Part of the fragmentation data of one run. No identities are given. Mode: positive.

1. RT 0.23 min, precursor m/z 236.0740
strong (>30%): 104.0711 219.0481
medium (5-30%): 95.0495 141.0004 236.0717

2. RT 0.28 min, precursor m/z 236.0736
strong (>30%): 104.0712 219.0483
medium (5-30%): 141.0013 171.1204 236.0732

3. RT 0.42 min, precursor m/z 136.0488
strong (>30%): 136.0493
medium (5-30%): 80.0498 91.0542

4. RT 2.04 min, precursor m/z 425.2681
strong (>30%): 425.2663
medium (5-30%): 90.9770 220.9360 288.9242
weak (<5%): 82.9450 91.8845 105.0158 261.8017 292.0123

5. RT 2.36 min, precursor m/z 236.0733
strong (>30%): 104.0705 219.0485
medium (5-30%): 70.9877 141.0010 157.0731 201.0884 236.0697

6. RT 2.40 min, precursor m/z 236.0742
strong (>30%): 104.0708 219.0483
medium (5-30%): 141.0009 236.0746
weak (<5%): 231.8790

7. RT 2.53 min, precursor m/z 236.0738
strong (>30%): 104.0713 219.0484
medium (5-30%): 133.1041 141.0016 171.1202 198.2225 236.0730

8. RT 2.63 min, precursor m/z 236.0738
strong (>30%): 104.0710 219.0487
medium (5-30%): 96.9434 128.0111 141.0008 171.1215 236.0712

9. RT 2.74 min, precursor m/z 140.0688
strong (>30%): 74.0968 140.0688
medium (5-30%): 114.0895
weak (<5%): 93.9819

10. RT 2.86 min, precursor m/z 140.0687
strong (>30%): 74.0967 140.0687
medium (5-30%): 114.0893
weak (<5%): 70.0372

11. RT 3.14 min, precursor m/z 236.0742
strong (>30%): 104.0709 219.0482
medium (5-30%): 141.0003 236.0734

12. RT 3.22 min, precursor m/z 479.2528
strong (>30%): 80.9481
medium (5-30%): 88.1124 421.2931
weak (<5%): 89.1158

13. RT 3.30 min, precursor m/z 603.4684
strong (>30%): 339.2219
medium (5-30%): 321.2113 357.2324

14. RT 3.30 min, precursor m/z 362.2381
strong (>30%): 321.2112 339.2219
medium (5-30%): 357.2322

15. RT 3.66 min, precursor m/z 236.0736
strong (>30%): 104.0711 219.0485
medium (5-30%): 133.1047 141.0007 200.9344 236.0714
weak (<5%): 95.0497

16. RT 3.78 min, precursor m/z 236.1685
strong (>30%): 104.0710 219.0479 236.1682
medium (5-30%): 133.1049 141.0012 171.1207
weak (<5%): 73.0517 95.0498 135.0839 200.9336

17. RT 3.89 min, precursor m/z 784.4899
strong (>30%): 461.2060 784.4896
medium (5-30%): 124.9379
weak (<5%): 430.2118 448.2197 479.2172

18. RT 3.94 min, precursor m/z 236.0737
strong (>30%): 104.0711 219.0486
medium (5-30%): 95.0501 141.0012 236.0737
weak (<5%): 166.0089

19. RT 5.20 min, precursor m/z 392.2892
strong (>30%): 149.0239 150.0272
medium (5-30%): 71.0858 167.0344 168.0375
weak (<5%): 72.0892

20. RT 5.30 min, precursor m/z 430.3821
strong (>30%): 164.0838 165.0916 430.3818
medium (5-30%): 90.9769 158.9645 205.1228 226.9529
weak (<5%): 136.0886

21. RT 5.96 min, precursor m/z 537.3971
strong (>30%): 282.2801 537.3968
medium (5-30%): 281.2960 299.3073
weak (<5%): 253.2653 254.2494 271.2762 310.3127 327.3371

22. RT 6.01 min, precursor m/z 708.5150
strong (>30%): 439.2045 495.2673 551.3302 607.3932 663.4559
medium (5-30%): 383.1418
weak (<5%): 327.0800 708.5132

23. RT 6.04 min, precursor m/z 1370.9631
strong (>30%): 439.2048 495.2675 551.3305 607.3932 663.4562
medium (5-30%): 383.1414 708.5128

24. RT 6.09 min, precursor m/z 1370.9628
strong (>30%): 495.2675 551.3303 607.3935 663.4562
medium (5-30%): 383.1414 439.2043 708.5142

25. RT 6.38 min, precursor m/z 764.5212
strong (>30%): 102.1282 764.5205
medium (5-30%): 124.9377 167.9802 185.9914 315.2272 429.2392 451.2206 494.2612
weak (<5%): 84.9429 100.0215 142.9488 176.9924 191.1203 201.0845 226.0233 288.7562 568.6702 721.4796

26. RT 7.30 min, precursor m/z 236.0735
strong (>30%): 104.0711 141.0008 219.0479
medium (5-30%): 95.0490 236.0725

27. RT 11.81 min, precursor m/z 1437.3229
strong (>30%): 729.6548 730.6581
medium (5-30%): 361.3092
weak (<5%): 81.0693 362.3121 369.3547

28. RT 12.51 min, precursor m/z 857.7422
strong (>30%): 165.0917 441.3747
medium (5-30%): 151.0754 175.0761 177.0916 179.1071 205.1225 443.3904 591.4434
weak (<5%): 71.0857 97.1015 189.0920 191.1073 203.1069 217.1234 219.1393 429.3743 857.7369

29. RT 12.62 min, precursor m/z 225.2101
strong (>30%): 102.1281
medium (5-30%): 88.1124
weak (<5%): 100.1122

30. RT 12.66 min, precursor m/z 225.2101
strong (>30%): 102.1281
medium (5-30%): 88.1124
weak (<5%): 100.1126

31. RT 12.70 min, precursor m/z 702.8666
strong (>30%): 90.9770 158.9647 226.9525
medium (5-30%): 294.9403 362.9279 430.9155

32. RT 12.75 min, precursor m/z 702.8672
strong (>30%): 90.9772 158.9647 226.9525
medium (5-30%): 362.9263 430.9176
weak (<5%): 93.0547 294.8842 294.9410 439.1608 509.7147

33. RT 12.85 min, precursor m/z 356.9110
strong (>30%): 90.9770 220.9350 288.9232
weak (<5%): 119.6888 164.7179 201.7475 203.6168 215.5855

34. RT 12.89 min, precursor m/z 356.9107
strong (>30%): 90.9770 220.9355 288.9229
weak (<5%): 187.8466 254.2068 259.9838

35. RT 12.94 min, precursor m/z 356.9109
strong (>30%): 90.9770 220.9354 288.9244
weak (<5%): 231.8632 316.2443 329.9792

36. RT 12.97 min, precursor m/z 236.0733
strong (>30%): 104.0710 219.0486
medium (5-30%): 95.0500 133.1052 141.0015 236.0724
weak (<5%): 76.9049 97.9949

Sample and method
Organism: Homo sapiens
Acquired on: Thermo Q Exactive Plus Orbitrap
Study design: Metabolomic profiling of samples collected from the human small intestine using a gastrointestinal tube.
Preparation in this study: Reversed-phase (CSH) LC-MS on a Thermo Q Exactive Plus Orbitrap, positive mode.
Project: ST001794 GI tube dataset CSHpos
Repository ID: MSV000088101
